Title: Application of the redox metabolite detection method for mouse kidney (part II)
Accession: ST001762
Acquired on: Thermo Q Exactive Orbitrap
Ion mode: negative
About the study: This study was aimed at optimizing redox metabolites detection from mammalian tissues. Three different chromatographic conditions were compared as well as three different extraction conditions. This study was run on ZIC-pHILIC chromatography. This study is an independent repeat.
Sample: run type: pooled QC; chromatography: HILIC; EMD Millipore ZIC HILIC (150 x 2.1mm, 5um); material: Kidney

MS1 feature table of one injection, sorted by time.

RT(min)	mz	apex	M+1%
1.78	241.056	6.1e4	-
1.78	221.118	5.5e4	-
1.78	107.050	5.2e4	-
1.78	839.493	4.9e4	-
1.78	795.522	4.8e4	-
1.80	746.515	4.4e5	-
1.80	790.541	2.8e5	-
1.80	770.515	2.5e5	-
1.80	627.501	1.1e5	47
1.80	431.030	6.8e4	-
1.80	476.272	5.6e4	-
1.80	410.000	5.6e4	-
1.80	93.018	5.2e4	-
1.80	429.374	4.9e4	-
1.80	474.313	4.8e4	-
1.80	381.232	4.8e4	-
1.80	432.221	4.6e4	-
1.82	255.245	4.8e4	-
1.82	265.163	4.7e4	-
1.82	339.200	5.0e5	27
1.82	788.525	4.8e5	50
1.82	534.488	4.5e5	53
1.82	722.516	3.6e5	48
1.82	772.532	3.2e5	-
1.82	309.174	2.9e5	-
1.82	892.574	2.8e5	-
1.82	536.504	1.9e5	39
1.82	353.200	1.7e5	-
1.82	96.287	1.5e5	-
1.82	365.164	1.2e5	34
1.82	397.226	1.0e5	-
1.82	421.227	9.3e4	-
1.82	297.280	8.3e4	-
1.82	250.153	6.5e4	-
1.82	697.483	5.5e4	57
1.82	434.237	4.7e4	-
1.84	279.163	7.1e4	-
1.85	870.591	5.7e5	-
1.85	894.590	4.7e5	45
1.85	309.280	3.5e5	28
1.85	890.559	3.2e5	40
1.85	824.547	3.1e5	45
1.85	313.078	3.0e5	-
1.85	331.264	2.5e5	29
1.85	850.565	2.4e5	64
1.85	299.259	2.3e5	8
1.85	555.274	2.0e5	-
1.85	223.028	1.8e5	-
1.85	838.565	1.6e5	-
1.85	94.734	1.3e5	-
1.85	872.601	1.1e5	-
1.85	321.210	1.1e5	-
1.85	94.732	9.8e4	-
1.85	865.546	9.0e4	-
1.85	295.264	8.5e4	-
1.85	93.619	7.4e4	-
1.85	90.953	6.3e4	-
1.85	696.473	6.2e4	-
1.85	507.272	6.1e4	-
1.85	509.288	5.6e4	-
1.87	307.264	4.7e5	20
1.87	846.591	4.3e5	41
1.87	101.061	3.8e5	-
1.87	878.596	3.7e5	53
1.87	297.153	3.6e5	21
1.87	840.544	2.4e5	-
1.87	342.247	2.3e5	-
1.87	166.040	1.3e5	-
1.87	96.285	1.2e5	-
1.87	285.222	1.0e5	-
1.87	240.059	9.6e4	-
1.87	93.620	8.9e4	-
1.87	362.237	8.2e4	-
1.87	269.212	7.9e4	-
1.87	371.065	7.9e4	-
1.87	373.045	7.6e4	-
1.87	323.259	7.5e4	-
1.87	221.182	6.8e4	-
1.87	332.006	6.8e4	-
1.87	432.279	6.6e4	-
1.87	236.105	6.5e4	-
1.87	441.253	6.2e4	-
1.87	357.280	5.3e4	-
1.87	671.467	5.1e4	-
1.87	234.158	4.8e4	-
1.87	312.299	4.7e4	-
1.89	267.233	2.4e5	-
1.90	301.217	5.6e5	26
1.90	269.248	4.6e5	-
1.90	242.013	4.1e5	-
1.90	130.931	4.0e5	-
1.90	871.595	3.0e5	-
1.90	306.985	2.8e5	20
1.90	876.580	2.6e5	-
1.90	826.562	1.7e5	-
1.90	285.271	1.6e5	-
1.90	768.550	1.5e5	-
1.90	816.543	1.5e5	-
1.90	311.295	1.2e5	-
1.90	391.024	1.2e5	-
1.90	736.495	1.1e5	-
1.90	271.227	1.0e5	-
1.90	410.012	8.9e4	-
1.90	98.025	8.2e4	-
1.90	344.154	7.9e4	-
1.90	220.147	7.2e4	-
1.90	485.682	7.2e4	-
1.90	314.078	7.1e4	-
1.90	431.030	6.4e4	-
1.90	556.277	5.9e4	-
1.90	699.499	5.6e4	-
1.90	483.273	5.6e4	-
1.90	436.245	5.2e4	-
1.90	399.269	5.1e4	-
1.92	237.186	4.4e5	16
1.92	792.544	2.2e5	-
1.92	366.987	1.8e5	-
1.92	297.243	1.8e5	-
1.92	251.201	1.8e5	-
1.92	213.186	1.6e5	-
1.92	828.578	1.4e5	-
1.92	841.547	1.4e5	-
1.92	454.968	1.4e5	-
1.92	291.124	1.3e5	-
1.92	125.900	1.1e5	-
1.92	244.985	8.6e4	-
1.92	141.092	8.6e4	-
1.92	305.212	5.6e4	-
1.92	325.217	5.4e4	-
1.94	318.998	4.1e5	19
1.94	253.181	1.1e5	-
1.94	249.186	5.2e4	-
1.95	223.170	2.6e5	-
1.95	255.247	1.5e5	-
1.95	347.034	1.3e5	-
1.95	118.041	1.3e5	-
1.95	242.220	1.2e5	-
1.95	152.989	1.0e5	-
1.95	390.240	7.1e4	-
1.95	315.290	6.8e4	-
1.95	241.181	6.7e4	-
1.95	239.201	6.5e4	-
1.95	324.091	6.3e4	-
1.95	280.059	5.9e4	-
1.95	236.105	5.4e4	-
1.95	248.080	4.8e4	-
1.95	187.061	4.8e4	-
1.96	225.186	3.2e5	19
1.96	265.157	1.2e5	-
1.97	619.291	5.4e5	34
1.97	365.994	2.8e5	15
1.97	616.473	2.5e5	35
1.97	547.962	1.9e5	40
1.97	227.997	1.7e5	-
1.97	197.154	1.5e5	-
1.97	614.457	1.2e5	61
1.97	270.251	9.0e4	-
1.97	275.008	8.9e4	-
1.97	848.603	8.9e4	-
1.97	673.484	8.6e4	-
1.97	552.272	8.3e4	-
1.97	244.137	7.6e4	-
1.97	254.176	7.2e4	-
1.97	343.261	6.9e4	-
1.97	295.228	6.4e4	-
1.97	382.005	6.2e4	-
1.97	291.003	6.0e4	-
1.97	343.251	5.8e4	-
1.97	335.009	5.7e4	-
1.97	598.310	4.9e4	-
1.99	411.979	6.6e4	-
1.99	568.269	4.8e4	-
1.99	524.299	2.7e5	23
1.99	643.291	2.3e5	31
1.99	621.306	1.3e5	44
1.99	307.081	1.2e5	-
1.99	544.267	1.1e5	19
1.99	793.547	1.0e5	-
1.99	137.024	8.7e4	-
1.99	612.390	8.4e4	-
1.99	221.154	8.4e4	-
1.99	460.283	7.4e4	-
1.99	211.134	7.1e4	-
1.99	393.022	6.9e4	-
1.99	159.103	6.0e4	-
1.99	299.201	5.6e4	-
1.99	143.035	5.6e4	-
1.99	643.318	5.3e4	-
1.99	90.953	5.2e4	-
1.99	461.682	4.8e4	-
1.99	236.096	4.7e4	-
2.01	314.950	2.6e5	12
2.01	385.223	1.0e5	31
2.01	459.326	6.0e4	-
2.02	240.160	1.1e5	-
2.02	135.045	9.5e4	-
2.02	292.191	8.1e4	-
2.02	371.208	8.1e4	-
2.02	597.305	7.9e4	-
2.02	465.318	6.5e4	-
2.02	223.134	5.8e4	-
2.02	150.002	5.0e4	-
2.02	268.236	4.7e4	-
2.02	269.139	4.6e4	-
2.04	628.327	3.2e5	-
2.04	765.572	2.8e5	-
2.04	258.007	1.3e5	-
2.04	462.299	1.2e5	-
2.04	606.341	1.0e5	-
2.04	496.268	9.9e4	-
2.04	238.145	8.8e4	-
2.04	261.007	8.4e4	-
2.04	488.359	7.9e4	17
2.04	135.030	7.2e4	-
2.04	88.988	6.6e4	-
2.04	226.181	5.9e4	-
2.04	237.149	5.9e4	-
2.04	610.374	4.9e4	-
2.04	252.160	4.9e4	-
2.07	500.278	4.5e5	31
2.07	185.155	2.6e5	-
2.07	571.289	2.2e5	37
2.07	476.278	1.7e5	35
2.07	239.165	1.2e5	-
2.07	213.102	1.2e5	-
2.07	463.283	1.0e5	-
2.07	194.082	9.5e4	-
2.07	486.343	8.7e4	-
2.07	183.139	8.7e4	-
2.07	225.149	8.0e4	-
2.07	595.289	6.1e4	-
2.07	221.182	4.8e4	-
2.07	283.256	4.6e4	-
2.09	604.326	3.3e5	-
2.09	253.144	6.4e4	-
2.09	437.267	4.5e5	28
2.09	226.145	2.8e5	-
2.09	169.123	1.9e5	-
2.09	460.328	1.7e5	46
2.09	436.283	1.6e5	40
2.09	629.331	1.5e5	23
2.09	329.190	1.5e5	23
2.09	300.935	1.1e5	-
2.09	570.342	1.1e5	39
2.09	98.025	7.9e4	-
2.09	149.097	7.8e4	-
2.09	141.056	7.6e4	-
2.09	806.596	7.5e4	-
2.09	187.134	7.3e4	-
2.09	74.991	7.1e4	-
2.09	434.239	6.8e4	-
2.09	96.287	6.5e4	-
2.09	223.134	6.3e4	-
2.09	221.082	6.0e4	-
2.09	457.234	5.9e4	-
2.09	258.116	5.4e4	-
2.09	243.992	4.8e4	-
2.09	270.171	4.7e4	-
2.12	435.252	3.1e5	26
2.12	478.294	2.9e5	35
2.12	481.313	2.1e5	22
2.12	433.236	1.3e5	-
2.12	316.041	1.0e5	-
2.12	395.257	7.2e4	-
2.12	167.108	7.1e4	-
2.12	790.578	7.1e4	-
2.12	750.550	6.5e4	-
2.12	113.024	6.4e4	-
2.12	343.191	6.0e4	-
2.12	411.242	6.0e4	-
2.12	568.363	5.9e4	-
2.12	598.373	4.9e4	-
2.12	458.312	4.9e4	-
2.12	302.933	4.8e4	-
2.14	605.329	1.3e5	-
2.14	464.315	1.8e5	-
2.14	183.103	1.4e5	-
2.14	554.311	1.2e5	-
2.14	796.565	8.6e4	-
2.14	270.116	6.2e4	-
2.14	522.356	4.8e4	-
2.16	459.250	6.2e4	-
2.16	542.345	4.3e5	27
2.16	200.129	2.3e5	-
2.16	244.155	2.0e5	13
2.16	163.113	9.4e4	-
2.16	166.040	8.4e4	-
2.16	137.024	8.2e4	-
2.16	484.328	8.1e4	-
2.16	540.330	6.6e4	-
2.16	438.299	5.9e4	-
2.16	180.019	5.5e4	-
2.19	114.936	2.7e5	-
2.19	198.113	1.6e5	-
2.19	494.325	1.3e5	41
2.19	301.157	9.6e4	-
2.19	431.218	8.4e4	36
2.19	578.309	7.1e4	43
2.19	223.170	5.4e4	-
2.19	96.286	5.2e4	-
2.19	468.249	4.9e4	-
2.21	242.140	9.1e4	-
2.21	404.761	7.4e4	-
2.21	207.139	6.5e4	-
2.21	367.358	5.3e4	-
2.21	369.312	5.0e4	-
2.21	227.021	4.9e4	-
2.21	302.060	4.7e4	-
2.21	133.066	4.7e4	-
2.21	229.144	4.7e4	-
2.24	242.176	1.7e5	-
2.24	141.092	1.1e5	-
2.24	102.056	9.4e4	-
2.24	211.134	5.2e4	-
2.26	187.007	1.8e5	-
2.26	277.156	6.5e4	-
2.26	127.040	6.4e4	-
2.26	305.160	6.3e4	-
2.26	184.961	6.1e4	-
2.26	361.202	5.9e4	-
2.26	250.153	5.0e4	-
2.26	213.150	4.9e4	-
2.26	170.119	4.8e4	-
2.29	346.050	2.8e5	-
2.29	398.101	2.1e5	24
2.29	185.987	1.7e5	-
2.29	341.281	1.1e5	29
2.29	169.087	8.2e4	-
2.29	459.327	6.1e4	-
2.29	773.536	5.9e4	-
2.29	740.523	5.7e4	-
2.29	873.674	5.4e4	-
2.29	130.095	5.1e4	-
2.29	207.058	4.6e4	-
2.31	153.019	3.1e5	-
2.31	186.113	2.9e5	-
2.31	169.098	9.4e4	-
2.31	256.155	7.6e4	-
2.31	170.028	7.0e4	-
2.31	194.868	6.9e4	-
2.31	254.140	6.9e4	-
2.31	246.992	6.8e4	-
2.31	313.119	6.7e4	-
2.31	159.066	5.6e4	-
2.31	242.013	5.2e4	-
2.31	133.014	4.8e4	-
2.33	243.171	1.2e5	-
2.34	215.020	2.0e5	-
2.34	225.007	9.1e4	-
2.34	159.103	7.2e4	-
2.34	312.055	4.8e4	-
2.34	228.160	4.6e4	-
2.36	228.015	6.3e4	-
2.36	257.176	2.8e5	12
2.36	191.108	7.2e4	-
2.36	136.040	6.3e4	-
2.36	113.024	5.7e4	-
2.36	162.893	5.5e4	-
2.36	268.155	5.2e4	-
2.36	311.080	4.7e4	-
2.39	216.124	3.9e5	-
2.39	142.069	2.2e5	-
2.39	207.012	2.1e5	-
2.39	186.059	1.8e5	-
2.39	184.098	1.1e5	-
2.39	360.239	9.4e4	24
2.39	216.051	8.1e4	-
2.39	111.045	7.3e4	-
2.39	150.002	6.3e4	-
2.39	294.134	6.3e4	-
2.39	182.009	5.7e4	-
2.39	172.970	5.0e4	-
2.39	163.076	4.7e4	-
2.41	228.124	1.4e5	-
2.41	331.007	1.0e5	-
2.41	251.086	2.2e5	22
2.41	179.989	1.3e5	-
2.41	147.030	9.4e4	-
2.41	166.023	8.9e4	-
2.41	223.034	8.1e4	-
2.41	99.045	7.7e4	-
2.41	201.113	7.4e4	-
2.41	187.097	6.9e4	-
2.41	344.537	6.2e4	-
2.41	175.025	6.1e4	-
2.41	514.673	6.0e4	49
2.41	122.025	5.6e4	-
2.41	191.020	5.6e4	-
2.41	474.101	5.2e4	-
2.41	850.567	4.7e4	-
2.43	503.981	7.0e4	-
2.44	125.988	5.5e5	-
2.44	192.012	4.1e5	-
2.44	147.020	3.4e5	-
2.44	279.992	3.0e5	11
2.44	236.002	2.5e5	-
2.44	201.973	2.4e5	-
2.44	242.140	2.3e5	-
2.44	127.985	2.3e5	-
2.44	157.087	1.8e5	-
